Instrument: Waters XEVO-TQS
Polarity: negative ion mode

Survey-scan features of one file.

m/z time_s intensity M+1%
232.647 527 2.1e6 -
155.054 527 2.1e6 -
232.519 527 2.1e6 -
209.152 527 2.1e6 -
154.990 527 2.0e6 -
292.825 527 1.9e6 -
194.876 530 6.5e6 -
194.555 530 4.8e6 -
173.108 530 4.7e6 -
173.044 530 4.3e6 -
172.660 530 4.1e6 -
232.839 530 2.6e6 -
197.244 530 2.5e6 -
208.640 530 2.2e6 -
233.160 530 2.2e6 -
225.157 530 2.2e6 -
209.088 530 2.2e6 -
232.903 530 2.1e6 -
194.427 530 1.9e6 -
196.540 530 1.8e6 -
195.004 532 5.1e6 -
208.960 532 3.4e6 -
190.970 532 2.8e6 -
140.905 532 2.1e6 -
191.034 532 2.0e6 -
114.528 532 1.7e6 -
233.031 535 2.9e6 -
208.704 535 2.0e6 -
196.668 535 1.9e6 -
134.567 535 1.8e6 -
172.852 538 3.6e6 -
195.132 538 3.4e6 -
116.897 538 3.0e6 -
292.761 538 2.2e6 -
196.796 538 2.1e6 -
155.118 538 2.1e6 -
210.817 538 1.9e6 -
197.116 538 1.8e6 -
194.619 540 4.9e6 -
194.684 540 4.4e6 -
191.162 540 3.2e6 -
267.154 540 2.0e6 -
286.999 540 2.0e6 -
94.936 543 5.6e6 -
154.862 543 2.7e6 -
136.872 543 1.8e6 -
78.866 543 1.8e6 -
293.337 543 1.7e6 -
95.000 545 6.0e6 -
194.812 545 5.5e6 -
95.192 545 5.0e6 -
154.926 545 3.1e6 -
94.872 548 6.6e6 -
95.128 548 5.2e6 -
95.064 548 5.1e6 -
94.744 548 4.9e6 -
194.940 548 4.4e6 -
172.532 548 3.1e6 -
208.512 548 2.1e6 -
272.595 548 2.1e6 -
173.300 548 2.0e6 -
272.659 548 1.8e6 -
94.808 551 6.1e6 -
94.680 551 5.0e6 -
172.980 551 4.1e6 -
155.182 551 2.5e6 -
195.196 551 2.5e6 -
232.391 551 2.2e6 -
232.775 551 2.0e6 -
273.107 551 1.9e6 -
116.640 553 3.1e6 -
118.945 553 2.9e6 -
116.833 553 2.9e6 -
116.512 553 2.8e6 -
172.724 556 4.2e6 -
286.743 556 2.6e6 -
208.896 556 2.3e6 -
233.096 556 1.9e6 -
76.689 559 2.3e6 -
196.988 559 2.2e6 -
172.468 559 2.1e6 -
61.451 559 2.0e6 -
94.424 567 2.1e6 -
94.552 569 4.0e6 -
95.256 569 3.8e6 -
94.488 569 3.2e6 -
196.860 569 2.1e6 -
118.881 572 3.2e6 -
118.817 572 3.0e6 -
498.823 572 1.7e6 -
119.009 574 2.7e6 -
265.169 574 2.7e6 -
58.442 574 2.2e6 -
241.098 574 1.7e6 -
266.705 580 1.9e6 -
632.284 582 2.3e6 -
264.977 588 3.3e6 -
77.137 588 2.7e6 -
265.361 588 1.8e6 -
118.625 590 2.0e6 -
